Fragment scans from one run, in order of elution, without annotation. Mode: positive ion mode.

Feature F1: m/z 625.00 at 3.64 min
112.1125[4.7] | 133.0861[4.3] | 149.0237[4.4] | 167.0851[3.6] | 229.0863[4.1] | 393.2104[100.0] | 394.2156[16.5] | 394.2360[4.3] | 407.1892[10.8] | 409.1826[5.1]

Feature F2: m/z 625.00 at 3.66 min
112.1124[10.5] | 149.0238[10.8] | 167.0853[5.7] | 229.0871[8.5] | 333.1522[6.1] | 362.2423[5.4] | 393.2100[100.0] | 394.2146[18.1] | 407.1894[6.8] | 409.1824[4.8]

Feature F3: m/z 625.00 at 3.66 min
112.1126[24.1] | 149.0242[24.6] | 167.0852[10.2] | 229.0869[18.2] | 331.1363[9.2] | 333.1524[19.5] | 362.2419[11.1] | 393.2106[100.0] | 394.2154[17.9] | 506.3316[10.7]

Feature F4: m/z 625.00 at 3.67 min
112.1127[76.2] | 149.0235[64.5] | 167.0849[26.6] | 211.0760[24.6] | 216.0619[25.6] | 229.0865[50.1] | 331.1370[34.5] | 333.1524[73.6] | 393.2105[100.0] | 506.3306[36.4]

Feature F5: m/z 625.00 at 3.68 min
112.1125[100.0] | 149.0239[85.5] | 166.0543[29.1] | 167.0851[28.5] | 216.0617[35.5] | 229.0866[61.7] | 331.1374[51.2] | 333.1525[87.9] | 393.2098[43.2] | 506.3315[51.7]

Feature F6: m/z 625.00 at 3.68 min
112.1125[100.0] | 149.0237[92.7] | 193.0517[26.5] | 211.0763[27.9] | 216.0615[30.0] | 229.0869[59.0] | 331.1365[53.1] | 333.1519[54.7] | 477.2303[27.0] | 506.3304[54.9]

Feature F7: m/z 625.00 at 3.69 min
112.1126[84.7] | 149.0236[100.0] | 167.0851[26.0] | 193.0519[27.8] | 211.0758[28.8] | 229.0864[62.8] | 277.0692[30.8] | 331.1369[41.5] | 477.2295[29.5] | 506.3307[67.3]

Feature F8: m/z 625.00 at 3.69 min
112.1126[68.4] | 149.0238[100.0] | 193.0514[28.9] | 211.0761[30.9] | 229.0866[74.5] | 277.0693[30.9] | 289.1623[26.2] | 331.1371[30.1] | 477.2312[27.1] | 506.3317[84.6]

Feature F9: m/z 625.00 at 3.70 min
112.1124[70.2] | 149.0235[100.0] | 193.0515[29.6] | 211.0760[35.4] | 229.0864[89.7] | 277.0685[30.9] | 322.1656[30.7] | 477.2305[31.4] | 506.3315[99.8] | 507.3337[26.6]

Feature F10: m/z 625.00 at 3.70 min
112.1123[78.8] | 149.0237[98.9] | 167.0851[30.0] | 211.0753[40.2] | 229.0863[98.8] | 277.0691[29.0] | 322.1653[34.0] | 331.1364[29.3] | 477.2300[39.2] | 506.3309[100.0]

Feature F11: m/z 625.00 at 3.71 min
112.1127[100.0] | 149.0239[87.5] | 167.0851[34.0] | 211.0760[41.6] | 229.0866[98.4] | 277.0698[24.4] | 322.1649[33.0] | 331.1369[34.6] | 477.2311[47.3] | 506.3317[84.0]

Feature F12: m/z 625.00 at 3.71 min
112.1125[100.0] | 149.0241[59.6] | 167.0847[29.6] | 200.0714[21.2] | 211.0762[29.2] | 229.0869[68.7] | 322.1653[25.8] | 331.1370[29.8] | 477.2314[47.2] | 506.3309[48.6]

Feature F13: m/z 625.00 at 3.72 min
112.1126[100.0] | 149.0237[47.5] | 167.0854[30.2] | 200.0713[22.0] | 211.0760[24.7] | 229.0865[49.1] | 322.1650[22.9] | 331.1369[29.8] | 477.2316[49.5] | 506.3299[30.5]

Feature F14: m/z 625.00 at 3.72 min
112.1126[100.0] | 149.0239[40.7] | 167.0850[25.6] | 200.0713[19.0] | 211.0764[22.4] | 229.0867[38.4] | 331.1375[30.3] | 477.2310[48.5] | 493.2998[17.2] | 506.3305[28.8]

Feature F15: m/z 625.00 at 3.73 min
112.1128[100.0] | 149.0241[37.7] | 167.0851[18.9] | 200.0719[17.0] | 211.0760[16.5] | 229.0868[30.7] | 331.1375[31.8] | 477.2313[47.9] | 493.2998[16.8] | 506.3319[40.6]

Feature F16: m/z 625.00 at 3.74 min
112.1125[100.0] | 149.0236[38.0] | 167.0841[18.0] | 200.0712[17.0] | 211.0770[20.1] | 229.0866[33.5] | 331.1371[34.1] | 381.1167[23.8] | 477.2308[50.3] | 506.3307[57.5]

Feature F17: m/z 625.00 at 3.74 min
112.1126[100.0] | 149.0239[37.3] | 167.0844[16.0] | 200.0716[18.0] | 211.0767[19.0] | 229.0868[32.7] | 331.1376[30.8] | 381.1165[36.1] | 477.2317[51.5] | 506.3311[50.8]

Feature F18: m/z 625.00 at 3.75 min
112.1125[100.0] | 132.0450[16.2] | 149.0238[40.6] | 200.0719[23.9] | 211.0760[19.4] | 229.0866[32.3] | 331.1370[29.0] | 381.1164[45.8] | 477.2310[54.4] | 506.3315[34.4]

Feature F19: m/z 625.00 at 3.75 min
112.1126[100.0] | 149.0238[49.8] | 200.0713[31.6] | 211.0764[19.2] | 229.0865[31.5] | 331.1373[26.2] | 381.1168[43.5] | 451.2145[16.6] | 477.2312[63.4] | 506.3307[18.7]

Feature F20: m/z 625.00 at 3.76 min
112.1125[100.0] | 149.0238[57.9] | 200.0713[39.9] | 215.0818[20.6] | 229.0866[29.7] | 331.1372[27.0] | 381.1170[31.3] | 451.2158[21.7] | 477.2315[76.3] | 478.2344[17.4]

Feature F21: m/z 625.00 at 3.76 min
112.1126[100.0] | 149.0239[61.8] | 200.0713[37.7] | 215.0816[25.3] | 229.0869[27.9] | 331.1374[31.1] | 347.1679[17.1] | 451.2153[26.8] | 477.2317[83.2] | 478.2353[17.4]

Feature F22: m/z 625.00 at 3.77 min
112.1125[100.0] | 149.0238[61.3] | 200.0713[28.5] | 215.0814[30.8] | 229.0862[29.4] | 331.1368[35.4] | 347.1681[20.6] | 436.2157[26.2] | 451.2154[36.8] | 477.2311[75.1]

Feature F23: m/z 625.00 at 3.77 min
112.1127[100.0] | 149.0239[49.4] | 215.0819[30.4] | 229.0869[37.5] | 331.1375[31.4] | 362.2420[28.7] | 436.2161[27.3] | 437.2334[36.0] | 451.2151[47.1] | 477.2307[48.8]

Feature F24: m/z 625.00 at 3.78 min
112.1125[100.0] | 149.0238[42.4] | 215.0822[36.6] | 229.0869[55.7] | 331.1367[27.4] | 347.1692[27.7] | 362.2413[34.5] | 437.2356[75.2] | 451.2150[63.5] | 477.2316[25.8]

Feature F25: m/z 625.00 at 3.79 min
112.1126[67.3] | 149.0240[23.4] | 211.0770[17.4] | 215.0826[28.5] | 229.0869[40.3] | 347.1676[18.9] | 362.2417[26.5] | 437.2360[100.0] | 438.2405[20.2] | 451.2157[53.0]

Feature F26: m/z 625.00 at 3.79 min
112.1125[35.5] | 149.0236[10.2] | 215.0823[24.0] | 229.0868[17.5] | 347.1687[10.3] | 362.2421[15.6] | 437.2364[100.0] | 438.2400[18.9] | 451.2155[37.3] | 493.2998[11.0]

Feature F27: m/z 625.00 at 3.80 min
112.1126[23.5] | 115.0546[6.8] | 215.0824[19.8] | 229.0865[7.2] | 347.1682[7.1] | 362.2422[9.8] | 437.2364[100.0] | 438.2402[19.0] | 451.2156[26.6] | 493.2998[7.6]

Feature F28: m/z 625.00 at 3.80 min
112.1127[18.0] | 115.0545[4.9] | 215.0820[13.0] | 249.1967[7.8] | 347.1680[6.2] | 362.2419[9.0] | 437.2361[100.0] | 438.2398[19.5] | 451.2157[18.6] | 453.2117[5.1]

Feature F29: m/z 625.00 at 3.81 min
112.1125[14.5] | 149.0239[4.2] | 215.0823[7.1] | 249.1970[9.5] | 347.1685[4.7] | 362.2419[9.7] | 437.2363[100.0] | 438.2398[18.6] | 451.2153[13.6] | 453.2112[5.0]

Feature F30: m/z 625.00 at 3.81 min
112.1127[13.4] | 133.0865[4.2] | 215.0816[3.6] | 249.1969[8.9] | 362.2420[10.8] | 437.2362[100.0] | 437.4478[3.9] | 438.2399[19.3] | 451.2154[11.4] | 453.2101[4.7]

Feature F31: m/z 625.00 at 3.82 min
112.1126[11.8] | 133.0868[4.1] | 149.0242[3.7] | 249.1971[6.5] | 362.2421[8.3] | 437.2368[100.0] | 437.4483[3.9] | 438.2401[19.0] | 451.2159[9.8] | 453.2108[4.7]

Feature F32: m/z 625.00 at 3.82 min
112.1125[10.5] | 133.0865[4.2] | 135.0448[4.4] | 249.1970[3.9] | 362.2418[5.6] | 437.2365[100.0] | 437.4481[4.0] | 438.2400[19.7] | 451.2155[8.8] | 453.2103[4.7]

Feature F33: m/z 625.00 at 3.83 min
112.1121[10.6] | 133.0860[3.8] | 135.0445[4.6] | 149.0236[3.6] | 280.1329[3.4] | 437.2359[100.0] | 437.4475[4.0] | 438.2394[19.6] | 451.2148[8.0] | 453.2100[4.7]

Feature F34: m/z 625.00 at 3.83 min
112.1125[10.7] | 133.0865[4.2] | 135.0446[3.5] | 149.0236[3.9] | 280.1333[3.4] | 437.2362[100.0] | 437.4477[3.9] | 438.2399[19.3] | 451.2151[8.2] | 453.2094[4.6]

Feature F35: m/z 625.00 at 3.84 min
112.1126[10.7] | 115.0548[3.5] | 133.0862[4.0] | 149.0233[3.8] | 437.2361[100.0] | 437.4476[4.0] | 438.2394[20.1] | 439.2416[3.3] | 451.2153[7.8] | 453.2103[4.8]

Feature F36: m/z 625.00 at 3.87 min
91.0547[35.1] | 112.1126[13.3] | 147.0084[9.0] | 149.0239[6.7] | 165.0704[8.9] | 192.1026[8.2] | 437.2365[100.0] | 438.2401[18.7] | 451.2159[10.0] | 453.2113[5.2]

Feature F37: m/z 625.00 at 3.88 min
91.0547[100.0] | 112.1126[30.1] | 147.0085[13.6] | 149.0241[16.0] | 165.0703[26.0] | 166.0772[11.6] | 192.1026[34.1] | 377.1788[12.5] | 437.2364[85.9] | 438.2399[15.9]

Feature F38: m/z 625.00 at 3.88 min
91.0546[100.0] | 112.1123[25.6] | 149.0238[14.5] | 150.0914[17.1] | 165.0703[26.9] | 166.0771[12.1] | 192.1027[50.5] | 377.1787[13.9] | 437.2360[26.2] | 507.3154[10.6]

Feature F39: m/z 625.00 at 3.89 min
91.0548[100.0] | 112.1126[23.7] | 149.0240[14.8] | 149.0836[12.8] | 150.0918[23.6] | 165.0705[27.4] | 166.0772[12.7] | 192.1027[68.7] | 377.1791[14.5] | 521.2578[12.1]

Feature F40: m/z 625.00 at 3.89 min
91.0546[100.0] | 112.1128[25.7] | 134.0603[15.1] | 149.0238[17.4] | 149.0833[16.0] | 150.0915[29.5] | 165.0704[28.3] | 192.1026[92.6] | 377.1792[17.0] | 521.2575[16.7]

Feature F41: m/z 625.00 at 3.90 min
91.0548[92.1] | 112.1127[23.8] | 134.0606[17.4] | 149.0238[17.7] | 149.0839[17.5] | 150.0917[34.4] | 165.0706[24.8] | 192.1027[100.0] | 377.1790[16.3] | 521.2578[19.1]

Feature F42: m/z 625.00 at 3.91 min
91.0548[85.0] | 112.1127[22.6] | 134.0605[17.1] | 149.0240[17.3] | 149.0842[18.9] | 150.0918[35.3] | 165.0705[22.7] | 192.1026[100.0] | 507.3159[15.1] | 521.2578[20.9]

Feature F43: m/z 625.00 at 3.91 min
91.0547[73.5] | 108.0813[16.0] | 112.1127[19.7] | 134.0605[17.5] | 149.0839[17.8] | 150.0918[34.3] | 165.0704[21.2] | 192.1027[100.0] | 507.3165[18.6] | 521.2576[21.4]

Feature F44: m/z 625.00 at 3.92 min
91.0548[79.3] | 108.0811[14.9] | 112.1126[17.7] | 134.0605[17.7] | 149.0842[18.3] | 150.0918[34.5] | 165.0703[22.8] | 192.1027[100.0] | 507.3166[21.5] | 521.2578[19.8]

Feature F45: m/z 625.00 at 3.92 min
91.0546[100.0] | 108.0810[14.4] | 112.1125[16.4] | 134.0608[17.3] | 149.0841[17.3] | 150.0915[31.2] | 165.0705[31.1] | 192.1026[94.8] | 507.3160[19.3] | 521.2578[20.4]

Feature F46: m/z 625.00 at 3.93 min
91.0548[100.0] | 112.1126[12.0] | 149.0842[11.2] | 150.0918[21.5] | 165.0704[32.4] | 166.0768[14.4] | 192.1026[63.2] | 377.1793[14.6] | 507.3164[12.5] | 521.2579[15.4]

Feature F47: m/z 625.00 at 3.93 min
91.0548[100.0] | 92.0577[7.9] | 112.1125[11.8] | 150.0916[14.2] | 165.0703[33.5] | 166.0772[14.6] | 192.1026[43.7] | 377.1788[18.2] | 507.3161[10.2] | 521.2578[15.2]

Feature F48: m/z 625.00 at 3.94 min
91.0547[100.0] | 112.1124[14.1] | 150.0914[9.4] | 165.0705[31.5] | 166.0769[13.8] | 192.1024[29.8] | 377.1784[21.0] | 507.3164[11.3] | 521.2575[18.8] | 619.4156[8.3]

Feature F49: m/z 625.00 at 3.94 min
91.0546[100.0] | 112.1127[21.4] | 149.0239[12.6] | 165.0702[27.4] | 166.0770[12.3] | 192.1025[22.0] | 377.1790[22.6] | 507.3158[17.1] | 521.2574[31.0] | 619.4159[12.0]

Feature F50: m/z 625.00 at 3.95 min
91.0546[100.0] | 112.1125[40.8] | 149.0240[24.2] | 165.0703[27.7] | 192.1024[20.2] | 377.1783[22.9] | 507.3159[32.5] | 521.2576[70.2] | 522.2609[16.0] | 619.4161[19.8]

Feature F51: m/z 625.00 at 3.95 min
91.0547[62.9] | 112.1124[52.1] | 149.0239[29.7] | 207.0659[19.7] | 229.0863[23.4] | 333.1881[18.7] | 507.3156[49.0] | 521.2567[100.0] | 522.2599[23.5] | 619.4149[23.0]

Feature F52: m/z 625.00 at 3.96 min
91.0547[38.2] | 112.1126[57.1] | 149.0240[29.3] | 229.0870[25.7] | 321.0959[27.1] | 333.1889[27.1] | 507.3159[64.2] | 521.2576[100.0] | 522.2612[23.4] | 619.4156[27.9]

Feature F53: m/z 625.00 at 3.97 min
91.0547[42.9] | 112.1124[77.0] | 149.0239[37.6] | 229.0871[32.8] | 321.0955[72.5] | 333.1890[42.3] | 495.2418[28.0] | 507.3159[100.0] | 521.2577[96.9] | 619.4167[43.7]

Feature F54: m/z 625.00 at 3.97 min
91.0547[37.5] | 112.1124[70.9] | 149.0237[34.4] | 321.0951[100.0] | 333.1887[38.1] | 495.2405[29.3] | 507.3154[98.0] | 508.3192[27.5] | 521.2569[47.5] | 619.4158[39.0]

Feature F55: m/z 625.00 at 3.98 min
91.0546[29.2] | 112.1125[49.8] | 149.0239[26.0] | 321.0952[100.0] | 333.1889[26.1] | 481.2599[26.6] | 495.2411[25.6] | 507.3159[74.0] | 508.3185[19.0] | 619.4158[24.0]

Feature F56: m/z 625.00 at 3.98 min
91.0549[24.4] | 112.1127[41.5] | 149.0239[23.0] | 321.0952[100.0] | 333.1887[22.3] | 347.1674[15.0] | 481.2620[47.2] | 495.2416[26.0] | 507.3155[55.2] | 619.4156[17.1]

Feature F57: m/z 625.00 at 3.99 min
91.0545[16.7] | 112.1126[36.3] | 149.0238[22.5] | 321.0951[100.0] | 322.0987[15.2] | 333.1890[25.7] | 481.2627[85.8] | 482.2665[16.8] | 495.2419[30.6] | 507.3161[42.4]

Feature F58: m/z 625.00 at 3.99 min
112.1125[24.0] | 149.0238[15.1] | 321.0954[75.5] | 322.0984[11.6] | 333.1889[23.3] | 481.2623[100.0] | 482.2661[21.0] | 495.2419[25.6] | 507.3158[27.0] | 619.4163[10.3]

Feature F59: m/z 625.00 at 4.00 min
112.1126[17.3] | 149.0239[10.7] | 321.0953[52.9] | 322.0988[7.9] | 333.1891[18.1] | 481.2627[100.0] | 482.2662[20.6] | 495.2420[18.4] | 507.3161[20.6] | 619.4160[7.5]

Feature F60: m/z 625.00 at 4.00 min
112.1125[13.1] | 149.0237[8.5] | 321.0954[43.6] | 322.0981[6.4] | 333.1886[11.6] | 481.2624[100.0] | 482.2661[20.1] | 495.2414[13.1] | 507.3160[21.5] | 619.4154[7.5]

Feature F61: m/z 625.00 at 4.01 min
112.1127[12.3] | 149.0240[7.3] | 321.0952[37.7] | 333.1891[7.0] | 481.2624[100.0] | 482.2659[20.9] | 495.2417[10.7] | 497.2359[6.3] | 507.3157[21.4] | 619.4158[6.8]

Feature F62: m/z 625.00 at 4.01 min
112.1124[10.2] | 149.0237[6.0] | 321.0948[31.6] | 322.0977[4.7] | 481.2623[100.0] | 482.2661[21.3] | 495.2414[9.0] | 497.2367[6.2] | 507.3158[17.7] | 619.4156[6.4]

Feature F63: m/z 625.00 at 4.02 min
112.1126[9.9] | 133.0864[4.8] | 149.0238[5.6] | 321.0954[27.9] | 481.2628[100.0] | 482.2662[21.8] | 495.2419[8.5] | 497.2369[6.7] | 507.3160[14.9] | 619.4162[6.5]

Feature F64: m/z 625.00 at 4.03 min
112.1127[10.2] | 133.0864[4.4] | 149.0237[5.6] | 321.0954[27.1] | 481.2627[100.0] | 482.2661[21.2] | 495.2420[8.0] | 497.2366[6.5] | 507.3162[12.7] | 619.4159[7.0]

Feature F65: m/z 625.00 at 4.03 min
112.1126[9.6] | 149.0237[5.6] | 321.0952[28.7] | 391.1942[5.1] | 481.2628[100.0] | 482.2660[21.0] | 495.2417[7.5] | 497.2363[6.2] | 507.3155[12.1] | 619.4160[6.7]

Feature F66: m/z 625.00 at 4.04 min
112.1126[9.5] | 149.0237[6.8] | 321.0954[33.4] | 391.1945[5.6] | 481.2624[100.0] | 482.2672[17.3] | 495.2418[6.9] | 497.2365[7.5] | 507.3159[11.0] | 619.4156[6.8]

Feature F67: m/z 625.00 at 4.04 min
112.1124[7.1] | 133.0865[5.1] | 149.0235[6.3] | 321.0953[32.4] | 481.2631[100.0] | 482.2658[17.9] | 495.2417[5.8] | 497.2367[9.4] | 507.3165[7.1] | 619.4156[5.2]

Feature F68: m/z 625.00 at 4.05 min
112.1126[4.5] | 133.0865[4.5] | 149.0240[4.9] | 321.0954[23.2] | 322.0987[3.7] | 481.2625[100.0] | 482.2653[17.7] | 495.2420[5.3] | 497.2365[7.7] | 507.3168[4.1]

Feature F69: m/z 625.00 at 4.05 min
112.1128[3.9] | 133.0866[3.5] | 149.0240[4.2] | 321.0957[18.6] | 481.2625[100.0] | 482.2666[19.3] | 483.2692[3.5] | 495.2425[6.0] | 497.2370[6.2] | 507.3163[3.8]

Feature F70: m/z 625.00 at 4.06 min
112.1127[4.7] | 133.0866[2.7] | 149.0240[4.3] | 321.0957[18.8] | 481.2624[100.0] | 482.2657[18.4] | 483.2676[2.8] | 495.2423[6.4] | 497.2375[4.7] | 507.3168[5.3]

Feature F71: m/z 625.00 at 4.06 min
112.1125[13.9] | 149.0240[11.2] | 249.1967[8.3] | 321.0951[36.7] | 481.2626[100.0] | 482.2664[20.5] | 495.2420[13.4] | 497.2373[6.8] | 507.3162[18.5] | 619.4150[6.4]

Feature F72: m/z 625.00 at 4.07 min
112.1125[40.2] | 149.0241[26.8] | 200.0716[13.8] | 249.1970[17.6] | 321.0956[49.7] | 481.2622[100.0] | 482.2663[19.9] | 495.2424[17.2] | 507.3160[44.1] | 619.4148[16.4]

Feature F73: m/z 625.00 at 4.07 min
112.1127[100.0] | 149.0240[61.0] | 200.0710[35.1] | 249.1967[28.8] | 321.0968[47.3] | 336.2264[28.8] | 481.2623[80.4] | 507.3158[76.2] | 565.2838[50.6] | 619.4153[40.0]

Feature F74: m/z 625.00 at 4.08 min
112.1126[100.0] | 115.0546[18.4] | 149.0240[61.4] | 200.0712[37.5] | 207.0661[27.7] | 336.2259[42.6] | 481.2627[24.3] | 507.3156[41.7] | 565.2838[57.4] | 619.4150[33.7]

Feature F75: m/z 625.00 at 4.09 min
91.0543[20.1] | 112.1125[100.0] | 149.0238[60.0] | 200.0713[46.6] | 207.0662[30.5] | 336.2263[49.6] | 507.3172[20.3] | 565.2838[76.3] | 566.2876[18.3] | 619.4153[30.0]

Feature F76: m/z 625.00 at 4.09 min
91.0546[21.0] | 112.1128[100.0] | 121.0291[18.6] | 149.0240[63.3] | 200.0715[62.0] | 207.0660[31.0] | 336.2258[38.7] | 565.2841[86.7] | 566.2859[20.7] | 619.4152[25.8]

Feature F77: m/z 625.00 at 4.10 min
91.0544[22.8] | 112.1127[100.0] | 149.0239[64.7] | 165.0189[21.7] | 200.0712[82.0] | 207.0661[30.1] | 336.2262[23.0] | 565.2842[91.4] | 566.2868[23.5] | 619.4141[21.0]

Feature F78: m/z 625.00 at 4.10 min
91.0544[25.5] | 112.1124[99.8] | 121.0295[25.8] | 149.0240[77.0] | 165.0189[28.9] | 200.0715[89.9] | 207.0659[32.4] | 565.2844[100.0] | 566.2872[26.1] | 619.4152[27.5]

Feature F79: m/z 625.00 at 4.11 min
112.1128[96.2] | 121.0299[34.5] | 141.0676[27.8] | 147.0084[28.5] | 149.0239[92.6] | 165.0188[37.5] | 200.0713[65.7] | 207.0668[35.2] | 565.2844[100.0] | 619.4155[37.9]

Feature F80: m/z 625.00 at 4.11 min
112.1124[79.2] | 121.0292[38.3] | 141.0675[25.5] | 147.0082[29.5] | 149.0239[100.0] | 165.0188[40.9] | 200.0714[38.7] | 207.0661[29.3] | 565.2841[89.8] | 619.4152[45.3]

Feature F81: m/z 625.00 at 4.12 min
112.1125[78.0] | 121.0295[38.3] | 147.0084[27.4] | 149.0240[100.0] | 165.0187[38.2] | 207.0658[29.3] | 391.1947[25.6] | 421.2045[30.9] | 565.2841[97.3] | 619.4158[42.8]

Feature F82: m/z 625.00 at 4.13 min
112.1125[64.9] | 121.0298[25.7] | 141.0670[23.3] | 149.0239[69.7] | 165.0186[25.4] | 207.0658[22.6] | 421.2048[29.1] | 565.2840[100.0] | 566.2872[25.3] | 619.4155[25.6]

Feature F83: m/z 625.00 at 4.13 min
112.1126[54.8] | 121.0304[14.9] | 141.0668[21.5] | 149.0238[40.0] | 165.0187[14.1] | 207.0662[17.7] | 421.2047[26.2] | 565.2839[100.0] | 566.2874[25.5] | 619.4149[11.6]

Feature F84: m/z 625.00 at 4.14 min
112.1125[57.3] | 121.0309[9.5] | 141.0667[22.0] | 149.0239[30.6] | 165.0192[9.4] | 207.0663[17.6] | 421.2052[27.2] | 475.3257[14.4] | 565.2838[100.0] | 566.2872[26.7]

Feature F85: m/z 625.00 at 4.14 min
112.1126[85.4] | 141.0667[23.6] | 149.0239[36.4] | 207.0659[24.3] | 277.1057[11.9] | 421.2046[36.9] | 475.3262[26.7] | 539.2674[13.6] | 565.2834[100.0] | 566.2870[25.9]

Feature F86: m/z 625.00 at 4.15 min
112.1124[100.0] | 141.0668[19.2] | 149.0237[41.3] | 207.0659[31.1] | 277.1051[14.6] | 421.2043[42.0] | 475.3259[39.5] | 539.2665[17.9] | 565.2832[64.5] | 566.2877[17.8]

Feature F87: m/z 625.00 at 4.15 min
112.1125[100.0] | 149.0239[38.7] | 207.0660[30.1] | 279.0968[13.7] | 421.2048[46.1] | 475.3257[36.7] | 524.2681[21.3] | 525.2833[15.8] | 539.2675[21.9] | 565.2836[30.2]

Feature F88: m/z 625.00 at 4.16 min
112.1124[100.0] | 149.0236[41.2] | 207.0659[33.8] | 279.0967[14.7] | 421.2044[67.8] | 422.2042[13.7] | 475.3252[29.1] | 524.2670[28.3] | 525.2853[44.6] | 539.2662[29.3]

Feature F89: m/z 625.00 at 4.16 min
112.1125[100.0] | 149.0240[41.8] | 207.0660[32.3] | 279.0967[15.9] | 421.2047[93.6] | 422.2055[19.6] | 524.2678[22.4] | 525.2878[96.3] | 526.2917[21.1] | 539.2675[38.2]

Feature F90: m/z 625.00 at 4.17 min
112.1126[52.3] | 133.0863[7.9] | 149.0239[22.8] | 207.0663[18.3] | 421.2052[54.7] | 422.2060[11.0] | 525.2885[100.0] | 526.2917[22.3] | 539.2678[27.4] | 541.2646[8.7]

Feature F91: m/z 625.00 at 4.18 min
112.1126[32.2] | 133.0867[6.4] | 149.0237[16.7] | 207.0659[11.8] | 421.2044[24.7] | 422.2036[5.3] | 525.2886[100.0] | 526.2919[22.8] | 539.2675[21.0] | 541.2633[8.1]

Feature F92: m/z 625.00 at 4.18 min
112.1124[22.1] | 133.0864[5.2] | 149.0237[13.9] | 207.0660[9.6] | 421.2041[10.7] | 525.2881[100.0] | 526.2916[22.9] | 527.2940[4.6] | 539.2670[15.0] | 541.2628[7.7]

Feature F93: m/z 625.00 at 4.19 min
112.1124[16.9] | 133.0866[4.5] | 149.0238[12.1] | 207.0657[8.5] | 377.2146[4.4] | 525.2888[100.0] | 526.2924[22.8] | 527.2943[4.6] | 539.2681[12.1] | 541.2626[7.7]

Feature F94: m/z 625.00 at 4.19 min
112.1126[14.2] | 133.0863[4.6] | 149.0240[9.8] | 207.0662[7.6] | 377.2150[5.0] | 525.2891[100.0] | 526.2923[22.7] | 527.2943[4.6] | 539.2682[10.0] | 541.2629[7.6]

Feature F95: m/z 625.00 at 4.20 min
112.1127[12.8] | 133.0865[4.7] | 149.0241[8.9] | 207.0662[6.7] | 377.2152[5.3] | 525.2891[100.0] | 526.2927[23.4] | 527.2946[4.6] | 539.2682[10.0] | 541.2628[7.6]

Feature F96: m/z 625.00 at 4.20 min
112.1127[12.3] | 149.0238[7.6] | 207.0660[6.1] | 377.2152[5.5] | 435.2206[5.2] | 525.2890[100.0] | 526.2927[22.3] | 527.2942[4.6] | 539.2681[9.1] | 541.2632[7.7]

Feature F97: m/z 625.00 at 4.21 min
112.1126[8.6] | 149.0236[5.6] | 207.0662[5.4] | 274.1805[4.2] | 377.2146[6.0] | 525.2893[100.0] | 526.2936[24.7] | 527.2915[4.1] | 539.2673[6.3] | 541.2626[12.5]

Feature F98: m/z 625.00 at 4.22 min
112.1125[4.8] | 133.0865[3.5] | 149.0238[3.6] | 207.0662[3.0] | 377.2153[4.7] | 525.2887[100.0] | 526.2916[20.5] | 527.2953[4.4] | 539.2680[3.9] | 541.2629[12.8]

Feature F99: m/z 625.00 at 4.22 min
112.1126[3.0] | 133.0865[2.7] | 149.0238[2.7] | 377.2151[3.6] | 525.2891[100.0] | 526.2928[21.7] | 527.2960[4.1] | 539.2686[3.5] | 541.2631[11.6] | 542.2661[2.6]

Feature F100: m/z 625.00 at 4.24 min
112.1127[18.7] | 149.0238[32.2] | 207.0661[10.4] | 335.1112[13.3] | 377.2147[14.2] | 391.1946[13.6] | 525.2889[100.0] | 526.2925[22.3] | 539.2682[18.4] | 620.3994[10.7]

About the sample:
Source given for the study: cover crops
This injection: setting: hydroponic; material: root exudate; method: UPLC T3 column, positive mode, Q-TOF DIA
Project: CoverCrop RootExudates LCMS/MS DIA
